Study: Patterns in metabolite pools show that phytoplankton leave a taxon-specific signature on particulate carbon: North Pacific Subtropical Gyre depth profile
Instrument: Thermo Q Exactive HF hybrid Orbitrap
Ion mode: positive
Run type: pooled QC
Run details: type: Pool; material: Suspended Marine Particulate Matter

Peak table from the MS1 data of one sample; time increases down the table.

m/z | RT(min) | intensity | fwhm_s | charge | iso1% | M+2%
196.046 | 0.97 | 2.9e5 | 2 | - | - | -
198.996 | 0.97 | 1.3e5 | 2 | - | - | -
189.124 | 0.97 | 1.3e5 | 5 | - | - | -
228.080 | 0.97 | 1.2e5 | 2 | - | - | -
415.171 | 0.97 | 1.0e5 | 2 | - | - | -
256.954 | 0.97 | 6.9e4 | 1 | - | - | -
237.072 | 0.97 | 6.8e4 | 1 | - | - | -
177.014 | 0.97 | 6.7e4 | 1 | - | - | -
212.023 | 0.97 | 6.6e4 | 1 | - | - | -
201.025 | 0.97 | 5.7e4 | 1 | - | - | -
339.178 | 0.97 | 5.5e4 | 2 | - | - | -
129.988 | 0.97 | 4.8e4 | 17 | - | - | -
201.066 | 0.97 | 4.6e4 | 2 | - | - | -
394.819 | 0.97 | 4.6e4 | 15 | - | - | -
313.911 | 0.97 | 3.7e4 | 15 | - | - | -
310.846 | 0.97 | 3.6e4 | 5 | - | - | -
496.087 | 0.97 | 3.3e4 | 1 | - | - | -
261.890 | 0.97 | 3.0e4 | 4 | - | - | -
236.149 | 0.97 | 1.0e5 | 2 | - | - | -
262.933 | 0.97 | 6.1e4 | 16 | - | - | -
339.117 | 0.97 | 4.2e4 | 1 | - | - | -
240.923 | 0.97 | 3.2e4 | 2 | - | - | -
160.982 | 0.98 | 8.7e4 | 2 | - | - | -
182.590 | 0.98 | 6.8e4 | 1 | - | - | -
182.964 | 0.98 | 5.7e4 | 2 | - | - | -
171.138 | 0.98 | 2.8e4 | 5 | - | - | -
91.055 | 0.98 | 2.9e5 | 2 | - | - | -
226.045 | 0.98 | 2.4e5 | 2 | - | - | -
250.056 | 0.98 | 1.5e5 | 2 | - | - | -
272.038 | 0.98 | 8.0e4 | 2 | - | - | -
284.004 | 0.98 | 6.6e4 | 2 | - | - | -
121.065 | 0.98 | 5.7e4 | 2 | - | - | -
266.034 | 0.98 | 4.9e4 | 2 | - | - | -
198.062 | 0.98 | 4.8e4 | 2 | - | - | -
410.700 | 0.98 | 4.8e4 | 12 | - | - | -
270.869 | 0.98 | 4.2e4 | 14 | - | - | -
370.741 | 0.98 | 4.0e4 | 5 | - | - | -
359.241 | 0.98 | 4.0e4 | 3 | - | - | -
331.187 | 0.98 | 3.6e4 | 1 | - | - | -
107.050 | 0.98 | 3.6e4 | 1 | - | - | -
298.042 | 0.98 | 2.7e4 | 3 | - | - | -
247.129 | 0.99 | 1.2e5 | 3 | - | - | -
166.073 | 0.99 | 7.0e4 | 2 | - | - | -
137.060 | 0.99 | 5.1e4 | 2 | - | - | -
111.117 | 0.99 | 3.3e4 | 4 | - | - | -
293.962 | 0.99 | 3.2e4 | 5 | - | - | -
178.865 | 0.99 | 3.0e4 | 3 | - | - | -
185.165 | 0.99 | 1.1e5 | 2 | - | - | -
274.188 | 0.99 | 5.3e4 | 2 | - | - | -
134.064 | 0.99 | 3.4e4 | 1 | - | - | -
196.134 | 0.99 | 3.3e4 | 2 | - | - | -
156.139 | 1.00 | 5.0e4 | 2 | - | - | -
322.188 | 1.00 | 4.8e4 | 1 | - | - | -
126.042 | 1.00 | 4.2e4 | 16 | - | - | -
159.560 | 1.00 | 3.7e4 | 5 | - | - | -
347.193 | 1.00 | 3.5e4 | 5 | - | - | -
257.985 | 1.00 | 2.8e4 | 3 | - | - | -
211.003 | 1.00 | 2.5e4 | 2 | - | - | -
194.140 | 1.01 | 1.4e5 | 3 | - | - | -
124.076 | 1.01 | 1.1e5 | 2 | - | - | -
338.183 | 1.01 | 1.0e5 | 2 | - | - | -
161.598 | 1.01 | 7.8e4 | 2 | - | - | -
340.794 | 1.01 | 5.0e4 | 12 | - | - | -
169.067 | 1.01 | 4.8e4 | 5 | - | - | -
408.703 | 1.01 | 4.6e4 | 11 | - | - | -
305.121 | 1.01 | 4.5e4 | 2 | - | - | -
126.055 | 1.01 | 3.0e4 | 2 | - | - | -
203.139 | 1.01 | 2.1e5 | 10 | - | - | -
169.085 | 1.01 | 1.0e5 | 2 | - | - | -
198.965 | 1.01 | 5.4e4 | 15 | - | - | -
380.696 | 1.01 | 4.7e4 | 3 | - | - | -
331.198 | 1.01 | 4.3e4 | 4 | - | - | -
379.148 | 1.01 | 4.0e4 | 3 | - | - | -
338.778 | 1.01 | 2.6e4 | 2 | - | - | -
285.145 | 1.02 | 3.3e5 | 2 | 2 | 28 | -
183.598 | 1.02 | 7.1e4 | 2 | - | - | -
147.048 | 1.02 | 3.9e4 | 2 | - | - | -
238.068 | 1.02 | 3.6e4 | 3 | - | - | -
125.091 | 1.02 | 2.9e4 | 4 | - | - | -
222.116 | 1.03 | 2.2e5 | 3 | - | - | -
175.079 | 1.03 | 1.6e5 | 2 | - | - | -
93.045 | 1.03 | 1.1e5 | 2 | - | - | -
282.095 | 1.03 | 1.1e5 | 2 | - | - | -
206.121 | 1.03 | 1.0e5 | 2 | - | - | -
243.134 | 1.03 | 5.4e4 | 3 | - | - | -
185.140 | 1.03 | 3.5e4 | 4 | - | - | -
186.113 | 1.03 | 3.2e4 | 1 | - | - | -
158.118 | 1.04 | 3.0e5 | 3 | - | - | -
100.113 | 1.04 | 2.3e5 | 2 | - | - | -
227.103 | 1.04 | 4.3e4 | 2 | - | - | -
160.108 | 1.04 | 3.0e5 | 2 | - | - | -
269.088 | 1.04 | 1.3e5 | 2 | - | - | -
349.029 | 1.04 | 4.2e4 | 1 | - | - | -
337.063 | 1.04 | 3.6e4 | 1 | - | - | -
228.105 | 1.04 | 2.6e4 | 2 | - | - | -
141.047 | 1.05 | 9.3e4 | 3 | - | - | -
123.092 | 1.05 | 4.0e4 | 6 | - | - | -
187.144 | 1.05 | 1.6e5 | 4 | 2 | 24 | -
290.086 | 1.05 | 1.3e5 | 2 | - | - | -
269.101 | 1.05 | 1.2e5 | 2 | - | - | -
336.079 | 1.05 | 5.7e4 | 2 | - | - | -
166.046 | 1.05 | 4.6e4 | 20 | - | - | -
153.041 | 1.06 | 3.2e5 | 2 | - | - | -
260.197 | 1.06 | 1.1e5 | 4 | - | - | -
270.965 | 1.06 | 9.0e4 | 17 | - | - | -
283.127 | 1.06 | 8.8e4 | 3 | - | - | -
180.575 | 1.06 | 6.3e4 | 9 | - | - | -
390.187 | 1.06 | 5.9e4 | 3 | - | - | -
354.089 | 1.06 | 5.0e4 | 15 | - | - | -
215.897 | 1.06 | 4.4e4 | 12 | - | - | -
169.066 | 1.06 | 4.0e4 | 6 | - | - | -
139.112 | 1.06 | 3.7e4 | 4 | - | - | -
114.103 | 1.06 | 3.5e4 | 3 | - | - | -
146.129 | 1.06 | 3.2e4 | 3 | - | - | -
124.076 | 1.06 | 1.8e5 | 2 | - | - | -
416.178 | 1.06 | 7.9e4 | 2 | - | - | -
145.001 | 1.06 | 5.9e4 | 12 | - | - | -
209.102 | 1.06 | 5.5e4 | 2 | - | - | -
246.145 | 1.06 | 5.3e4 | 13 | - | - | -
183.034 | 1.06 | 4.9e4 | 15 | - | - | -
125.045 | 1.06 | 4.6e4 | 17 | - | - | -
175.913 | 1.06 | 4.4e4 | 2 | - | - | -
331.073 | 1.06 | 3.8e4 | 5 | - | - | -
170.041 | 1.06 | 3.2e4 | 3 | - | - | -
201.073 | 1.07 | 3.1e5 | 2 | - | - | -
129.563 | 1.07 | 2.0e5 | 2 | - | - | -
216.281 | 1.07 | 1.8e5 | 2 | - | - | -
151.097 | 1.07 | 1.8e5 | 3 | - | - | -
126.044 | 1.07 | 1.8e5 | 2 | - | - | -
118.055 | 1.07 | 1.8e5 | 2 | - | - | -
217.932 | 1.07 | 1.7e5 | 2 | - | - | -
123.056 | 1.07 | 1.6e5 | 8 | - | - | -
202.997 | 1.07 | 1.6e5 | 42 | - | - | -
201.131 | 1.07 | 1.5e5 | 3 | - | - | -
238.165 | 1.07 | 1.4e5 | 2 | - | - | -
137.552 | 1.07 | 1.3e5 | 2 | - | - | -
279.075 | 1.07 | 1.1e5 | 2 | - | - | -
212.150 | 1.07 | 9.4e4 | 2 | - | - | -
133.983 | 1.07 | 8.8e4 | 18 | - | - | -
174.954 | 1.07 | 8.5e4 | 101 | - | - | -
180.062 | 1.07 | 6.6e4 | 20 | - | - | -
236.149 | 1.07 | 6.4e4 | 2 | - | - | -
663.445 | 1.07 | 6.3e4 | 2 | - | - | -
279.159 | 1.07 | 5.4e4 | 4 | - | - | -
200.963 | 1.07 | 5.4e4 | 10 | - | - | -
208.040 | 1.07 | 5.2e4 | 13 | - | - | -
171.025 | 1.07 | 4.7e4 | 56 | - | - | -
221.008 | 1.07 | 4.6e4 | 12 | - | - | -
361.208 | 1.07 | 4.6e4 | 4 | - | - | -
279.901 | 1.07 | 4.5e4 | 8 | - | - | -
159.560 | 1.07 | 4.4e4 | 10 | - | - | -
244.024 | 1.07 | 4.0e4 | 15 | - | - | -
159.028 | 1.07 | 2.8e5 | 2 | - | - | -
301.139 | 1.07 | 2.6e5 | 3 | 1 | 20 | -
256.116 | 1.07 | 2.5e5 | 2 | - | - | -
261.095 | 1.07 | 1.8e5 | 2 | - | - | -
263.098 | 1.07 | 1.4e5 | 2 | - | - | -
107.071 | 1.07 | 1.1e5 | 4 | - | - | -
131.930 | 1.07 | 9.0e4 | 95 | - | - | -
187.094 | 1.07 | 8.2e4 | 2 | - | - | -
284.170 | 1.07 | 7.4e4 | 2 | - | - | -
167.044 | 1.07 | 7.1e4 | 2 | - | - | -
181.010 | 1.07 | 5.9e4 | 2 | - | - | -
272.171 | 1.07 | 5.5e4 | 3 | - | - | -
171.044 | 1.07 | 5.4e4 | 11 | - | - | -
275.853 | 1.07 | 5.3e4 | 11 | - | - | -
165.070 | 1.07 | 5.0e4 | 13 | - | - | -
175.097 | 1.07 | 5.0e4 | 3 | - | - | -
235.170 | 1.07 | 4.3e4 | 24 | - | - | -
109.551 | 1.07 | 4.2e4 | 1 | - | - | -
185.024 | 1.07 | 3.9e4 | 5 | - | - | -
177.946 | 1.07 | 3.8e4 | 10 | - | - | -
318.166 | 1.07 | 3.8e4 | 6 | - | - | -
185.154 | 1.07 | 3.5e4 | 4 | - | - | -
185.041 | 1.07 | 3.5e4 | 32 | - | - | -
245.936 | 1.07 | 3.2e4 | 10 | - | - | -
184.047 | 1.08 | 1.7e5 | 2 | - | - | -
197.104 | 1.08 | 1.6e5 | 162 | - | - | -
222.658 | 1.08 | 6.6e4 | 4 | - | - | -
170.047 | 1.08 | 4.4e4 | 7 | - | - | -
211.003 | 1.08 | 3.9e4 | 61 | - | - | -
263.050 | 1.08 | 3.2e4 | 3 | - | - | -
257.186 | 1.08 | 2.6e5 | 2 | - | - | -
290.171 | 1.08 | 5.2e4 | 10 | - | - | -
194.060 | 1.08 | 3.2e4 | 10 | - | - | -
199.181 | 1.09 | 3.1e5 | 3 | - | - | -
127.050 | 1.09 | 3.0e5 | 3 | - | - | -
277.126 | 1.09 | 1.3e5 | 3 | - | - | -
253.118 | 1.09 | 8.3e4 | 3 | - | - | -
259.115 | 1.09 | 4.9e4 | 3 | - | - | -
154.036 | 1.09 | 4.5e4 | 20 | - | - | -
225.072 | 1.09 | 4.5e4 | 2 | - | - | -
289.126 | 1.09 | 3.8e4 | 1 | - | - | -
308.763 | 1.09 | 3.7e4 | 6 | - | - | -
118.972 | 1.09 | 2.9e4 | 17 | - | - | -
185.100 | 1.10 | 1.6e5 | 2 | - | - | -
266.166 | 1.10 | 1.1e5 | 2 | - | - | -
203.076 | 1.10 | 7.0e4 | 4 | - | - | -
294.181 | 1.10 | 1.5e5 | 3 | - | - | -
289.084 | 1.10 | 7.3e4 | 2 | - | - | -
